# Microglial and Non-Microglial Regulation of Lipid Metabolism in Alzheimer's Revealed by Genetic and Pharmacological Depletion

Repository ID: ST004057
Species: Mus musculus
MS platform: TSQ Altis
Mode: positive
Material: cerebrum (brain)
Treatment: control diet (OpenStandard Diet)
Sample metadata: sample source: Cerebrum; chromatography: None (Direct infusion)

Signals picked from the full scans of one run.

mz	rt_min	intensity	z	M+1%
987.2	0.10	1.6e5	-	-
948.2	0.10	1.5e5	-	-
643.6	0.20	2.4e5	-	-
949.7	0.22	2.4e5	-	-
568.8	0.23	1.6e5	-	-
955.0	0.25	2.4e5	-	-
552.5	0.25	2.3e5	-	-
520.2	0.27	2.1e5	-	-
607.8	0.28	2.1e5	-	-
879.0	0.30	2.2e5	-	-
950.1	0.30	2.0e5	-	-
666.8	0.32	2.4e5	-	-
858.0	0.33	2.4e5	-	-
698.2	0.33	2.3e5	-	-
523.5	0.33	2.0e5	-	-
619.7	0.33	2.0e5	-	-
510.7	0.35	2.3e5	-	-
988.8	0.35	2.3e5	-	-
549.9	0.37	2.3e5	-	-
903.2	0.37	2.3e5	-	-
610.7	0.37	1.9e5	-	-
601.8	0.37	1.9e5	-	-
520.0	0.37	1.8e5	-	-
655.9	0.37	1.7e5	-	-
559.6	0.37	1.5e5	-	-
990.6	0.38	2.4e5	-	-
887.1	0.38	2.2e5	-	-
917.4	0.40	2.2e5	-	-
984.1	0.40	2.2e5	-	-
622.1	0.40	2.2e5	-	-
711.8	0.40	2.1e5	-	-
556.7	0.40	1.8e5	-	-
869.0	0.42	2.4e5	-	-
550.8	0.42	2.4e5	-	-
709.1	0.42	2.4e5	-	-
698.0	0.42	2.3e5	-	-
909.0	0.42	2.3e5	-	-
608.7	0.42	2.0e5	-	-
955.1	0.42	1.9e5	-	-
520.6	0.42	1.7e5	-	-
920.3	0.43	2.3e5	-	-
612.7	0.43	2.3e5	-	-
833.2	0.43	2.3e5	-	-
617.9	0.43	2.1e5	-	-
625.9	0.43	2.1e5	-	-
514.1	0.43	2.0e5	-	-
901.1	0.43	1.7e5	-	-
596.0	0.45	2.2e5	-	-
935.4	0.45	2.0e5	-	-
650.9	0.45	1.9e5	-	-
671.1	0.45	1.6e5	-	-
610.2	0.47	1.9e5	-	-
668.1	0.47	1.7e5	-	-
555.9	0.48	2.1e5	-	-
568.7	0.48	1.4e5	-	-
831.2	0.50	2.1e5	-	-
642.0	0.50	2.1e5	-	-
637.7	0.50	2.0e5	-	-
982.4	0.52	2.4e5	1	70
972.4	0.52	2.2e5	1	90
656.9	0.53	2.3e5	-	-
711.8	0.53	2.2e5	-	-
580.2	0.53	1.9e5	-	-
530.9	0.53	1.8e5	-	-
662.2	0.53	1.6e5	-	-
986.2	0.53	1.5e5	-	-
706.0	0.53	1.5e5	-	-
585.6	0.53	1.4e5	-	-
651.6	0.55	2.4e5	-	-
588.1	0.55	2.0e5	-	-
650.7	0.55	1.8e5	-	-
949.3	0.55	1.6e5	-	-
582.2	0.55	1.5e5	-	-
571.6	0.55	1.5e5	-	-
962.9	0.57	2.4e5	-	-
962.0	0.57	1.9e5	-	-
879.9	0.57	1.8e5	-	-
935.8	0.57	1.6e5	-	-
602.8	0.57	1.6e5	-	-
915.2	0.57	1.6e5	-	-
523.0	0.57	1.6e5	-	-
948.3	0.57	1.5e5	-	-
591.8	0.57	1.5e5	-	-
578.4	0.57	1.4e5	-	-
665.7	0.57	1.3e5	-	-
730.0	0.58	2.2e5	-	-
876.7	0.58	2.2e5	-	-
868.6	0.58	1.7e5	-	-
894.7	0.58	1.7e5	-	-
713.5	0.58	1.6e5	-	-
627.8	0.58	1.5e5	-	-
934.2	0.58	1.4e5	1	89
945.3	0.58	1.0e5	-	-
595.1	0.60	2.3e5	-	-
877.4	0.60	2.2e5	-	-
649.0	0.60	2.0e5	-	-
866.2	0.60	1.9e5	-	-
946.7	0.60	1.7e5	-	-
569.1	0.60	1.7e5	-	-
530.2	0.60	1.6e5	-	-
960.2	0.60	1.6e5	1	77
910.8	0.60	1.5e5	1	86
526.4	0.60	1.5e5	-	-
944.6	0.60	1.5e5	-	-
567.2	0.60	1.4e5	-	-
949.7	0.60	1.2e5	-	-
970.0	0.60	1.2e5	-	-
843.5	0.62	2.3e5	-	-
625.4	0.62	2.1e5	-	-
736.1	0.62	2.1e5	-	-
575.2	0.62	1.9e5	-	-
872.4	0.62	1.9e5	-	-
984.5	0.62	1.8e5	-	-
620.8	0.62	1.6e5	-	-
663.4	0.62	1.5e5	-	-
557.3	0.62	1.5e5	-	-
995.6	0.62	1.5e5	-	-
716.0	0.62	1.4e5	-	-
554.9	0.62	1.4e5	-	-
517.7	0.62	1.3e5	-	-
989.7	0.62	1.2e5	-	-
994.2	0.62	1.2e5	-	-
888.2	0.62	1.2e5	-	-
988.3	0.63	2.0e5	-	-
744.3	0.63	1.8e5	-	-
905.2	0.63	1.7e5	1	90
891.3	0.63	1.6e5	-	-
847.2	0.63	1.5e5	-	-
513.8	0.63	1.5e5	-	-
613.0	0.63	1.5e5	-	-
942.9	0.63	1.4e5	-	-
992.3	0.63	1.4e5	-	-
976.8	0.63	1.3e5	-	-
552.0	0.63	1.2e5	-	-
503.9	0.63	1.1e5	-	-
991.7	0.63	1.0e5	-	-
579.5	0.65	2.3e5	-	-
729.3	0.65	1.8e5	-	-
981.8	0.65	1.5e5	-	-
903.0	0.65	1.4e5	-	-
971.8	0.65	1.3e5	-	-
571.0	0.65	1.3e5	-	-
684.0	0.65	1.2e5	-	-
535.3	0.65	1.2e5	-	-
952.7	0.65	1.2e5	-	-
750.0	0.67	2.1e5	-	-
757.9	0.67	1.9e5	-	-
574.3	0.67	1.8e5	-	-
636.7	0.67	1.4e5	-	-
553.3	0.67	1.3e5	-	-
908.9	0.67	1.2e5	-	-
661.7	0.68	2.2e5	-	-
826.1	0.68	1.9e5	-	-
689.2	0.68	1.5e5	-	-
991.2	0.68	1.2e5	-	-
597.4	0.70	1.9e5	-	-
596.5	0.70	1.8e5	-	-
515.9	0.70	1.5e5	-	-
982.8	0.70	1.4e5	-	-
883.8	0.70	1.2e5	-	-
523.4	0.70	9.1e4	-	-
654.1	0.72	1.3e5	-	-
612.6	0.72	1.3e5	-	-
672.1	0.72	1.2e5	-	-
591.7	0.72	1.2e5	-	-
961.5	0.72	1.1e5	-	-
887.3	0.72	1.0e5	-	-
619.8	0.72	9.5e4	-	-
912.9	0.73	1.8e5	-	-
701.2	0.73	1.6e5	-	-
856.1	0.73	1.6e5	-	-
624.1	0.73	1.3e5	-	-
990.3	0.73	1.3e5	-	-
665.3	0.73	1.2e5	-	-
975.7	0.73	1.2e5	-	-
584.5	0.73	1.1e5	-	-
644.1	0.73	1.1e5	-	-
575.7	0.75	1.9e5	-	-
520.0	0.75	1.8e5	-	-
641.7	0.75	1.8e5	-	-
573.9	0.75	1.6e5	-	-
630.5	0.75	1.5e5	-	-
591.2	0.75	1.4e5	-	-
945.9	0.75	1.1e5	-	-
919.9	0.75	1.0e5	-	-
618.9	0.75	9.8e4	-	-
542.0	0.75	9.7e4	-	-
749.6	0.77	1.8e5	-	-
572.2	0.77	1.3e5	-	-
947.0	0.77	1.2e5	-	-
587.0	0.77	1.2e5	-	-
684.9	0.77	1.1e5	-	-
534.2	0.77	1.0e5	-	-
540.5	0.77	9.6e4	-	-
524.2	0.77	9.1e4	-	-
700.0	0.78	1.9e5	-	-
700.8	0.78	1.8e5	-	-
514.4	0.78	1.7e5	-	-
626.8	0.78	1.5e5	-	-
886.3	0.78	1.5e5	-	-
702.0	0.78	1.4e5	-	-
593.5	0.78	1.4e5	-	-
970.5	0.78	1.3e5	-	-
598.7	0.78	1.2e5	-	-
558.8	0.78	1.2e5	-	-
602.8	0.78	1.1e5	-	-
773.9	0.78	1.1e5	-	-
718.4	0.78	1.1e5	-	-
980.0	0.78	7.8e4	-	-
751.9	0.80	1.9e5	-	-
699.1	0.80	1.6e5	-	-
643.3	0.80	1.3e5	-	-
645.1	0.80	1.3e5	-	-
733.1	0.80	1.3e5	-	-
668.7	0.80	1.3e5	-	-
609.4	0.80	1.2e5	-	-
714.3	0.80	1.2e5	-	-
607.6	0.80	1.1e5	-	-
991.5	0.80	9.6e4	-	-
748.8	0.82	1.8e5	-	-
612.1	0.82	1.6e5	-	-
917.1	0.82	1.4e5	-	-
646.2	0.82	1.3e5	-	-
903.5	0.82	1.2e5	-	-
725.0	0.83	1.8e5	-	-
718.8	0.83	1.2e5	-	-
925.2	0.83	1.1e5	-	-
997.4	0.83	1.0e5	-	-
887.9	0.83	9.6e4	-	-
859.2	0.85	2.4e5	-	-
613.1	0.85	1.5e5	-	-
597.8	0.85	1.3e5	-	-
865.0	0.87	1.3e5	-	-
580.8	0.87	1.2e5	-	-
508.3	0.87	1.2e5	-	-
566.2	0.87	1.1e5	-	-
881.3	0.87	1.1e5	-	-
568.1	0.87	1.1e5	-	-
918.2	0.87	1.1e5	-	-
519.3	0.87	1.0e5	-	-
993.1	0.87	8.9e4	-	-
656.3	0.87	8.6e4	-	-
651.8	0.89	1.3e5	-	-
690.5	0.89	1.2e5	-	-
591.9	0.89	9.8e4	-	-
988.5	0.90	1.6e5	-	-
711.6	0.90	1.6e5	-	-
953.2	0.90	1.1e5	-	-
582.7	0.90	8.2e4	-	-
594.3	0.90	8.1e4	-	-
967.4	0.92	9.8e4	-	-
526.7	0.92	8.6e4	-	-
722.2	0.94	2.3e5	-	-
778.0	0.94	2.3e5	-	-
537.1	0.94	2.1e5	-	-
547.1	0.94	1.9e5	-	-
746.1	0.94	1.7e5	-	-
535.7	0.94	1.7e5	-	-
653.1	0.94	1.3e5	-	-
549.7	0.94	1.2e5	-	-
647.6	0.94	1.0e5	-	-
595.4	0.94	1.0e5	-	-
731.9	0.94	8.3e4	-	-
556.0	0.95	1.3e5	-	-
518.2	0.95	1.1e5	-	-
569.7	0.95	1.1e5	1	44
503.3	0.95	9.9e4	-	-
667.1	0.95	8.8e4	-	-
537.6	0.95	7.4e4	-	-
504.5	0.95	6.2e4	-	-
561.5	0.97	2.3e5	-	-
579.8	0.97	1.1e5	-	-
671.4	5.02	2.3e5	-	-
860.2	5.02	2.1e5	-	-
607.6	5.02	1.7e5	-	-
611.4	5.04	2.4e5	-	-
997.8	5.04	2.3e5	-	-
619.5	5.04	2.1e5	-	-
994.4	5.04	2.1e5	-	-
698.9	5.04	2.0e5	-	-
604.1	5.04	2.0e5	-	-
716.4	5.04	1.9e5	-	-
618.0	5.04	1.7e5	-	-
628.8	5.04	1.7e5	-	-
949.1	5.04	1.7e5	-	-
952.8	5.04	1.4e5	-	-
608.7	5.04	1.4e5	-	-
867.6	5.05	2.4e5	-	-
702.5	5.05	2.3e5	-	-
707.9	5.05	2.2e5	-	-
672.3	5.05	2.1e5	-	-
974.3	5.05	2.1e5	-	-
991.8	5.05	2.0e5	-	-
644.1	5.05	2.0e5	-	-
620.3	5.05	2.0e5	-	-
918.5	5.05	1.8e5	-	-
614.6	5.05	1.6e5	-	-
744.3	5.06	2.4e5	-	-
657.2	5.06	2.3e5	-	-
893.7	5.06	2.3e5	-	-
956.6	5.06	2.2e5	-	-
965.4	5.06	2.2e5	-	-
870.3	5.06	2.2e5	-	-
706.1	5.06	2.1e5	-	-
665.7	5.06	2.0e5	-	-
892.8	5.06	2.0e5	-	-
958.1	5.06	1.9e5	-	-
612.2	5.06	1.9e5	-	-
633.0	5.06	1.9e5	-	-
605.8	5.06	1.5e5	-	-
635.8	5.08	2.3e5	-	-
938.3	5.08	2.2e5	-	-
884.2	5.08	2.2e5	-	-
639.8	5.08	2.1e5	-	-
909.9	5.08	2.0e5	-	-
995.1	5.08	2.0e5	-	-
622.9	5.08	2.0e5	-	-
901.8	5.08	1.9e5	-	-
964.0	5.08	1.7e5	-	-
626.4	5.08	1.6e5	-	-
650.5	5.09	2.3e5	-	-
942.3	5.09	2.2e5	-	-
940.5	5.09	2.1e5	-	-
996.6	5.09	2.0e5	-	-
830.9	5.09	2.0e5	-	-
937.4	5.09	1.8e5	-	-
978.3	5.09	1.5e5	-	-
889.1	5.09	1.2e5	-	-
617.0	5.10	2.4e5	-	-
917.1	5.10	2.4e5	-	-
645.1	5.10	2.4e5	-	-
875.0	5.10	2.4e5	-	-
976.2	5.10	2.3e5	-	-
615.2	5.10	2.1e5	-	-
968.6	5.10	2.1e5	-	-
609.4	5.10	2.0e5	-	-
890.6	5.10	2.0e5	-	-
728.4	5.12	2.3e5	-	-
868.0	5.12	2.3e5	-	-
992.2	5.12	2.0e5	-	-
990.4	5.12	1.9e5	-	-
980.5	5.13	2.4e5	-	-
688.8	5.13	2.4e5	-	-
943.5	5.13	2.2e5	-	-
869.2	5.13	2.2e5	-	-
950.5	5.13	2.1e5	-	-
927.5	5.13	2.0e5	-	-
977.9	5.13	2.0e5	-	-
982.0	5.13	2.0e5	-	-
916.3	5.13	2.0e5	-	-
678.3	5.13	1.9e5	-	-
638.0	5.13	1.2e5	-	-
651.0	5.14	2.3e5	-	-
888.1	5.14	2.3e5	-	-
912.9	5.14	2.3e5	-	-
962.1	5.14	2.3e5	-	-
931.0	5.14	2.2e5	-	-
647.9	5.14	2.2e5	-	-
951.8	5.14	2.1e5	-	-
958.4	5.14	2.0e5	-	-
626.6	5.14	1.8e5	-	-
937.8	5.16	2.4e5	-	-
971.0	5.16	2.4e5	1	89
652.5	5.16	2.3e5	-	-
971.6	5.16	2.3e5	-	-
997.1	5.16	2.1e5	-	-
907.7	5.17	2.3e5	-	-
977.3	5.17	2.3e5	-	-
660.9	5.17	2.2e5	-	-
671.8	5.17	2.2e5	-	-
664.0	5.17	2.1e5	-	-
624.7	5.17	2.1e5	-	-
659.6	5.18	2.2e5	-	-
714.0	5.18	2.1e5	-	-
625.5	5.18	2.0e5	-	-
966.9	5.20	2.4e5	-	-
609.7	5.20	2.4e5	-	-
646.5	5.20	2.4e5	-	-
983.0	5.20	2.3e5	-	-
903.3	5.20	2.3e5	-	-
719.5	5.20	2.2e5	-	-
655.9	5.20	2.0e5	-	-
960.8	5.20	2.0e5	-	-
867.0	5.21	2.4e5	-	-
634.4	5.21	2.3e5	-	-
628.4	5.21	2.1e5	-	-
957.2	5.21	2.1e5	-	-
668.7	5.21	2.0e5	-	-
606.4	5.21	2.0e5	-	-
616.4	5.22	2.4e5	-	-
925.4	5.24	2.4e5	-	-
665.2	5.24	2.4e5	-	-
687.7	5.24	2.3e5	-	-
993.2	5.24	2.3e5	-	-
979.1	5.24	1.7e5	-	-
663.5	5.25	2.2e5	-	-
636.3	5.25	2.1e5	-	-
920.0	5.25	2.1e5	-	-
642.3	5.25	2.1e5	-	-
660.4	5.25	2.0e5	-	-
